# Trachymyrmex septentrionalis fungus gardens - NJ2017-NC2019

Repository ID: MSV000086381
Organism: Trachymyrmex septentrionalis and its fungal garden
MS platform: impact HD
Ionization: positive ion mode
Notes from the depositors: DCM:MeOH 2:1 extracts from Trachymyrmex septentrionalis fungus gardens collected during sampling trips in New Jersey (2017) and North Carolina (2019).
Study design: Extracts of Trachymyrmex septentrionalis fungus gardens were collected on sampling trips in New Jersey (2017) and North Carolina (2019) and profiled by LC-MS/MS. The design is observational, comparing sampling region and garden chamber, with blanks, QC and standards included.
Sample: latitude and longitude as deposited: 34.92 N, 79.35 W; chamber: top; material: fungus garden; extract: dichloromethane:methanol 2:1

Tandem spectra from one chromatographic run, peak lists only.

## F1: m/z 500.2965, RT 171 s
ions:
  - [121.058, 32]
  - [123.058, 35]
  - [127.083, 31]
  - [134.068, 41]
  - [135.054, 30]
  - [135.073, 39]
  - [140.040, 34]
  - [151.045, 33]
  - [185.107, 30]
  - [213.067, 30]
  - [217.068, 30]
  - [227.040, 34]
  - [245.111, 34]
  - [267.147, 38]
  - [427.204, 30]
  - [454.293, 32]
  - [482.286, 154]
  - [483.285, 58]
  - [484.311, 33]
  - [497.240, 52]
  - [498.216, 35]
  - [500.296, 999]

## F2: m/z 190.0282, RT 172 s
ions:
  - [89.003, 79]
  - [116.018, 661]
  - [117.024, 117]
  - [128.022, 102]
  - [132.017, 84]
  - [134.032, 53]
  - [144.018, 708]
  - [145.022, 122]
  - [172.016, 999]
  - [173.020, 167]
  - [190.027, 964]

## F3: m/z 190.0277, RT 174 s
ions:
  - [89.002, 87]
  - [116.019, 707]
  - [117.023, 52]
  - [128.020, 158]
  - [144.017, 453]
  - [172.017, 999]
  - [173.018, 167]
  - [190.029, 746]

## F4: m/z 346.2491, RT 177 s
ions:
  - [86.062, 67]
  - [93.034, 81]
  - [95.052, 84]
  - [121.071, 61]
  - [123.050, 70]
  - [140.080, 219]
  - [153.102, 70]
  - [158.091, 120]
  - [159.095, 65]
  - [161.072, 58]
  - [184.113, 114]
  - [189.025, 58]
  - [191.119, 73]
  - [210.131, 68]
  - [213.123, 59]
  - [234.171, 84]
  - [250.163, 294]
  - [250.204, 100]
  - [252.178, 601]
  - [253.182, 151]
  - [268.175, 258]
  - [268.213, 207]
  - [270.191, 999]
  - [271.190, 95]
  - [310.225, 170]
  - [326.223, 201]
  - [328.237, 296]
  - [329.238, 79]

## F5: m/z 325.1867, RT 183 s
ions:
  - [112.082, 57]
  - [133.073, 51]
  - [137.035, 61]
  - [140.081, 82]
  - [158.089, 56]
  - [159.055, 65]
  - [250.201, 57]
  - [252.178, 170]
  - [270.192, 264]
  - [305.125, 56]
  - [307.177, 90]
  - [310.229, 84]
  - [323.133, 131]
  - [323.175, 95]
  - [325.187, 999]

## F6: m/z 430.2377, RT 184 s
ions:
  - [81.033, 42]
  - [84.044, 46]
  - [99.011, 51]
  - [102.059, 84]
  - [115.008, 96]
  - [123.087, 181]
  - [140.041, 14]
  - [159.040, 332]
  - [160.043, 28]
  - [176.068, 47]
  - [197.111, 13]
  - [203.049, 13]
  - [216.103, 999]
  - [217.107, 157]
  - [218.109, 15]
  - [239.128, 15]
  - [242.122, 40]
  - [352.221, 13]
  - [367.233, 12]
  - [428.188, 14]
  - [428.228, 17]
  - [428.259, 17]
  - [430.234, 76]

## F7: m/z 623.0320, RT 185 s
ions:
  - [269.922, 36]
  - [287.933, 36]
  - [289.930, 63]
  - [290.913, 43]
  - [291.926, 37]
  - [329.947, 43]
  - [331.943, 108]
  - [349.954, 34]
  - [351.951, 90]
  - [353.946, 36]
  - [373.957, 42]
  - [393.963, 244]
  - [395.960, 42]
  - [413.971, 127]
  - [415.966, 130]
  - [455.983, 178]
  - [457.979, 50]
  - [475.989, 219]
  - [477.985, 356]
  - [540.004, 890]
  - [541.007, 114]
  - [558.015, 288]
  - [623.031, 999]

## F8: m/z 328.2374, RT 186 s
ions:
  - [81.035, 133]
  - [109.034, 93]
  - [112.082, 136]
  - [121.034, 69]
  - [125.063, 76]
  - [131.055, 74]
  - [137.032, 416]
  - [138.100, 112]
  - [140.079, 71]
  - [149.071, 72]
  - [163.088, 71]
  - [167.083, 92]
  - [173.075, 69]
  - [184.108, 114]
  - [189.108, 79]
  - [208.113, 80]
  - [233.097, 222]
  - [250.201, 130]
  - [252.179, 787]
  - [253.178, 121]
  - [268.212, 449]
  - [270.191, 999]
  - [271.195, 151]
  - [292.208, 204]
  - [293.213, 69]
  - [310.225, 234]
  - [311.229, 77]
  - [328.236, 292]

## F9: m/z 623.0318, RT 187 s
ions:
  - [125.962, 40]
  - [269.922, 45]
  - [287.933, 48]
  - [289.930, 56]
  - [290.915, 41]
  - [291.926, 35]
  - [311.936, 35]
  - [329.946, 37]
  - [331.943, 104]
  - [333.938, 42]
  - [351.951, 87]
  - [353.945, 44]
  - [373.956, 45]
  - [393.964, 225]
  - [395.961, 36]
  - [413.970, 134]
  - [415.966, 124]
  - [455.982, 187]
  - [457.979, 68]
  - [475.990, 221]
  - [477.985, 365]
  - [478.988, 40]
  - [540.004, 905]
  - [541.008, 105]
  - [558.015, 291]
  - [559.018, 42]
  - [623.032, 999]

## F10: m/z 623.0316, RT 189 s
ions:
  - [269.923, 37]
  - [287.933, 44]
  - [289.929, 60]
  - [290.915, 45]
  - [291.926, 49]
  - [331.942, 106]
  - [333.938, 50]
  - [351.951, 75]
  - [353.945, 43]
  - [393.963, 195]
  - [395.960, 44]
  - [413.970, 111]
  - [415.966, 122]
  - [455.982, 171]
  - [457.977, 69]
  - [475.988, 199]
  - [477.985, 357]
  - [478.982, 39]
  - [540.004, 924]
  - [541.006, 108]
  - [558.015, 290]
  - [623.032, 999]

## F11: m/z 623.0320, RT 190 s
ions:
  - [269.922, 40]
  - [287.933, 45]
  - [289.930, 87]
  - [290.913, 51]
  - [291.924, 40]
  - [329.946, 48]
  - [331.943, 130]
  - [351.951, 78]
  - [353.945, 42]
  - [373.956, 40]
  - [393.963, 205]
  - [395.960, 37]
  - [413.970, 140]
  - [415.966, 118]
  - [455.983, 184]
  - [457.979, 55]
  - [475.990, 218]
  - [477.985, 374]
  - [478.983, 45]
  - [540.004, 898]
  - [541.006, 112]
  - [558.015, 282]
  - [559.019, 38]
  - [623.032, 999]

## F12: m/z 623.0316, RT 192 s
ions:
  - [125.961, 41]
  - [269.922, 56]
  - [287.934, 38]
  - [289.930, 64]
  - [290.914, 47]
  - [291.925, 39]
  - [311.936, 38]
  - [329.947, 40]
  - [331.943, 114]
  - [333.939, 41]
  - [351.950, 83]
  - [352.936, 38]
  - [353.946, 46]
  - [373.955, 38]
  - [393.963, 241]
  - [413.970, 143]
  - [415.966, 130]
  - [455.982, 188]
  - [457.978, 66]
  - [475.990, 216]
  - [477.985, 355]
  - [540.003, 974]
  - [541.006, 99]
  - [558.015, 305]
  - [559.019, 38]
  - [623.032, 999]

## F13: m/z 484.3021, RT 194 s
ions:
  - [107.053, 55]
  - [131.057, 84]
  - [133.072, 81]
  - [134.074, 54]
  - [139.046, 76]
  - [145.074, 141]
  - [147.090, 99]
  - [149.070, 66]
  - [153.033, 68]
  - [157.078, 49]
  - [163.051, 68]
  - [173.106, 92]
  - [175.088, 62]
  - [175.124, 85]
  - [188.122, 64]
  - [205.139, 76]
  - [246.112, 50]
  - [440.316, 115]
  - [447.214, 48]
  - [453.273, 49]
  - [466.292, 317]
  - [467.202, 47]
  - [468.302, 97]
  - [481.202, 68]
  - [481.239, 210]
  - [482.243, 100]
  - [482.284, 118]
  - [484.302, 999]

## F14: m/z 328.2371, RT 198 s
ions:
  - [95.051, 415]
  - [112.080, 168]
  - [123.051, 125]
  - [128.115, 103]
  - [130.094, 321]
  - [135.088, 59]
  - [136.086, 72]
  - [140.080, 275]
  - [153.101, 255]
  - [154.096, 117]
  - [158.094, 295]
  - [170.129, 171]
  - [180.115, 64]
  - [184.110, 165]
  - [208.113, 283]
  - [222.207, 71]
  - [226.124, 77]
  - [250.201, 232]
  - [252.180, 642]
  - [253.181, 100]
  - [268.211, 528]
  - [269.216, 108]
  - [270.191, 999]
  - [271.195, 106]
  - [292.214, 423]
  - [293.214, 95]
  - [310.229, 386]
  - [328.238, 307]

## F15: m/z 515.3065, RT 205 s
ions:
  - [119.054, 69]
  - [145.076, 75]
  - [157.075, 170]
  - [195.095, 123]
  - [209.114, 216]
  - [210.117, 75]
  - [221.114, 130]
  - [223.125, 207]
  - [224.128, 74]
  - [247.131, 201]
  - [249.147, 999]
  - [250.155, 683]
  - [251.160, 182]
  - [277.181, 191]
  - [279.196, 98]
  - [291.199, 83]
  - [293.176, 73]
  - [363.220, 91]
  - [401.242, 86]
  - [403.257, 142]
  - [419.251, 236]
  - [420.255, 74]
  - [421.267, 922]
  - [422.271, 327]
  - [437.263, 151]
  - [439.277, 182]
  - [513.294, 441]
  - [515.309, 921]

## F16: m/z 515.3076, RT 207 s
ions:
  - [125.994, 138]
  - [145.074, 85]
  - [157.076, 272]
  - [183.094, 92]
  - [185.110, 103]
  - [193.101, 83]
  - [209.113, 442]
  - [211.127, 88]
  - [221.114, 129]
  - [223.127, 266]
  - [227.125, 94]
  - [247.132, 196]
  - [249.148, 999]
  - [250.154, 724]
  - [251.159, 211]
  - [277.181, 258]
  - [279.196, 106]
  - [335.226, 149]
  - [351.221, 111]
  - [403.254, 143]
  - [419.249, 89]
  - [421.268, 918]
  - [422.272, 293]
  - [439.279, 233]
  - [440.282, 92]
  - [478.255, 86]
  - [513.300, 241]
  - [515.308, 826]

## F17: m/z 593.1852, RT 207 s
ions:
  - [147.018, 126]
  - [148.021, 26]
  - [151.049, 23]
  - [239.089, 26]
  - [281.141, 30]
  - [285.062, 613]
  - [286.065, 56]
  - [287.043, 101]
  - [291.078, 36]
  - [303.138, 24]
  - [309.149, 31]
  - [309.191, 999]
  - [310.194, 142]
  - [447.120, 38]
  - [448.125, 26]
  - [531.313, 26]
  - [550.211, 46]
  - [552.227, 43]
  - [553.234, 26]
  - [553.276, 31]
  - [555.258, 46]
  - [556.293, 25]
  - [570.238, 129]
  - [571.239, 66]
  - [575.249, 30]
  - [590.297, 27]
  - [591.268, 42]
  - [591.313, 129]

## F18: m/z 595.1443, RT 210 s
ions:
  - [91.019, 28]
  - [119.021, 49]
  - [147.017, 999]
  - [148.021, 128]
  - [165.033, 33]
  - [173.074, 39]
  - [195.093, 37]
  - [285.059, 65]
  - [287.041, 492]
  - [288.043, 71]
  - [289.046, 34]
  - [291.072, 34]
  - [353.186, 34]
  - [369.217, 31]
  - [495.305, 48]
  - [529.305, 38]
  - [552.226, 35]
  - [553.278, 56]
  - [555.287, 130]
  - [556.240, 33]
  - [557.314, 75]
  - [558.306, 28]
  - [570.238, 43]
  - [571.252, 31]
  - [592.154, 29]
  - [592.300, 27]
  - [593.313, 117]
  - [593.366, 39]

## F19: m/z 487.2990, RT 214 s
ions:
  - [107.052, 228]
  - [119.055, 225]
  - [133.073, 198]
  - [137.068, 138]
  - [145.073, 257]
  - [149.069, 142]
  - [157.075, 176]
  - [159.091, 338]
  - [161.070, 159]
  - [161.111, 122]
  - [173.073, 141]
  - [173.110, 234]
  - [175.123, 249]
  - [185.109, 134]
  - [187.124, 199]
  - [189.104, 177]
  - [203.122, 153]
  - [213.107, 132]
  - [217.104, 526]
  - [219.117, 147]
  - [231.119, 141]
  - [239.127, 141]
  - [411.282, 164]
  - [425.260, 135]
  - [469.283, 148]
  - [471.306, 263]
  - [485.282, 415]
  - [487.296, 999]

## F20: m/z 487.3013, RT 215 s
ions:
  - [105.035, 125]
  - [119.056, 180]
  - [133.073, 183]
  - [135.090, 145]
  - [143.056, 142]
  - [145.074, 160]
  - [157.076, 303]
  - [159.091, 216]
  - [161.071, 129]
  - [169.078, 132]
  - [173.109, 178]
  - [175.090, 146]
  - [177.104, 119]
  - [199.091, 124]
  - [201.107, 170]
  - [203.086, 193]
  - [203.121, 162]
  - [211.094, 130]
  - [217.102, 146]
  - [231.118, 143]
  - [261.151, 122]
  - [407.288, 123]
  - [469.291, 151]
  - [471.305, 136]
  - [485.198, 124]
  - [485.240, 128]
  - [485.282, 395]
  - [487.297, 999]

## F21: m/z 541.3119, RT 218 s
ions:
  - [109.071, 14]
  - [133.038, 11]
  - [145.073, 19]
  - [147.977, 41]
  - [151.013, 11]
  - [173.069, 18]
  - [185.107, 12]
  - [191.089, 11]
  - [281.122, 22]
  - [392.173, 21]
  - [413.257, 12]
  - [479.263, 12]
  - [484.246, 12]
  - [485.244, 23]
  - [497.274, 27]
  - [498.273, 13]
  - [499.255, 13]
  - [499.296, 11]
  - [501.269, 12]
  - [502.257, 14]
  - [503.253, 14]
  - [504.285, 12]
  - [525.235, 13]
  - [527.259, 12]
  - [538.259, 12]
  - [538.313, 14]
  - [539.282, 97]
  - [541.311, 999]

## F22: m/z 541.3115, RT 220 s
ions:
  - [91.021, 36]
  - [105.038, 29]
  - [125.029, 25]
  - [147.976, 59]
  - [173.108, 37]
  - [189.071, 27]
  - [194.100, 28]
  - [201.108, 24]
  - [213.106, 25]
  - [223.097, 30]
  - [229.128, 44]
  - [249.139, 24]
  - [395.250, 32]
  - [413.261, 41]
  - [414.262, 45]
  - [431.268, 24]
  - [483.225, 25]
  - [484.247, 86]
  - [486.247, 24]
  - [495.271, 28]
  - [497.278, 27]
  - [499.297, 51]
  - [502.260, 27]
  - [520.266, 29]
  - [523.271, 35]
  - [525.268, 28]
  - [539.293, 207]
  - [541.312, 999]

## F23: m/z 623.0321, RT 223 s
ions:
  - [125.962, 35]
  - [289.931, 63]
  - [290.914, 46]
  - [291.925, 43]
  - [331.942, 112]
  - [349.954, 37]
  - [351.951, 78]
  - [353.945, 46]
  - [373.955, 38]
  - [393.963, 200]
  - [413.972, 125]
  - [415.965, 137]
  - [455.983, 173]
  - [457.979, 52]
  - [475.990, 204]
  - [477.985, 326]
  - [478.983, 39]
  - [540.004, 891]
  - [541.005, 103]
  - [558.015, 282]
  - [623.032, 999]

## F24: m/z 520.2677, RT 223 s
ions:
  - [121.071, 44]
  - [131.056, 37]
  - [135.053, 26]
  - [145.074, 32]
  - [147.978, 999]
  - [148.981, 43]
  - [149.974, 36]
  - [159.092, 49]
  - [173.109, 94]
  - [187.125, 31]
  - [189.105, 38]
  - [191.122, 59]
  - [203.121, 67]
  - [205.137, 31]
  - [219.118, 40]
  - [233.136, 26]
  - [259.118, 74]
  - [393.233, 102]
  - [394.237, 43]
  - [435.281, 25]
  - [457.289, 26]
  - [499.296, 28]
  - [502.258, 48]
  - [517.270, 26]
  - [517.315, 98]
  - [518.253, 127]
  - [518.318, 48]
  - [520.267, 198]

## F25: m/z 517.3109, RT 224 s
ions:
  - [119.056, 66]
  - [121.071, 52]
  - [125.992, 77]
  - [133.073, 56]
  - [145.074, 54]
  - [147.091, 45]
  - [147.978, 999]
  - [149.068, 47]
  - [159.093, 65]
  - [161.072, 51]
  - [173.110, 155]
  - [175.123, 51]
  - [185.109, 60]
  - [191.121, 109]
  - [199.090, 43]
  - [203.123, 82]
  - [215.124, 46]
  - [221.134, 44]
  - [259.116, 149]
  - [393.234, 101]
  - [437.262, 45]
  - [453.293, 58]
  - [480.272, 53]
  - [481.284, 66]
  - [499.302, 52]
  - [502.253, 58]
  - [515.298, 225]
  - [517.312, 175]

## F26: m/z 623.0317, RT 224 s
ions:
  - [125.962, 38]
  - [269.922, 40]
  - [287.933, 42]
  - [289.930, 57]
  - [290.915, 44]
  - [331.942, 108]
  - [351.950, 89]
  - [353.946, 41]
  - [373.956, 40]
  - [393.964, 185]
  - [413.970, 123]
  - [415.965, 120]
  - [455.983, 177]
  - [457.976, 46]
  - [475.990, 192]
  - [477.986, 354]
  - [540.004, 852]
  - [541.008, 100]
  - [558.014, 277]
  - [623.032, 999]

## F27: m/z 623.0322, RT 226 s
ions:
  - [269.922, 41]
  - [287.933, 41]
  - [289.930, 74]
  - [290.914, 50]
  - [291.925, 37]
  - [329.948, 41]
  - [331.943, 115]
  - [333.939, 37]
  - [351.951, 94]
  - [353.946, 39]
  - [393.962, 205]
  - [395.959, 48]
  - [413.971, 130]
  - [415.966, 131]
  - [455.983, 173]
  - [457.980, 71]
  - [475.989, 209]
  - [477.986, 343]
  - [478.986, 44]
  - [540.004, 914]
  - [541.005, 107]
  - [558.015, 305]
  - [623.032, 999]

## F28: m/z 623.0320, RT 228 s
ions:
  - [269.921, 51]
  - [287.932, 43]
  - [289.929, 77]
  - [290.913, 43]
  - [329.948, 37]
  - [331.942, 107]
  - [351.949, 87]
  - [352.935, 36]
  - [353.945, 43]
  - [373.956, 37]
  - [393.963, 228]
  - [395.957, 44]
  - [413.970, 148]
  - [415.965, 137]
  - [455.982, 197]
  - [457.981, 55]
  - [475.989, 217]
  - [477.986, 341]
  - [478.984, 39]
  - [540.004, 930]
  - [541.008, 112]
  - [558.016, 323]
  - [623.032, 999]

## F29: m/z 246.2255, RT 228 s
ions:
  - [88.042, 89]
  - [95.053, 82]
  - [106.055, 72]
  - [124.061, 51]
  - [138.099, 64]
  - [180.150, 67]
  - [202.197, 97]
  - [226.162, 70]
  - [228.213, 78]
  - [244.190, 132]
  - [246.225, 999]

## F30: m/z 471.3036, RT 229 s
ions:
  - [119.054, 64]
  - [121.072, 68]
  - [133.073, 62]
  - [135.089, 44]
  - [143.057, 55]
  - [145.074, 74]
  - [147.090, 108]
  - [157.075, 64]
  - [159.090, 64]
  - [161.109, 45]
  - [173.109, 47]
  - [175.089, 52]
  - [175.123, 64]
  - [187.126, 41]
  - [189.141, 40]
  - [197.110, 41]
  - [205.141, 44]
  - [213.107, 42]
  - [215.122, 45]
  - [231.120, 45]
  - [233.101, 38]
  - [289.130, 43]
  - [371.211, 57]
  - [427.238, 57]
  - [427.281, 64]
  - [453.295, 46]
  - [469.288, 999]
  - [471.298, 191]
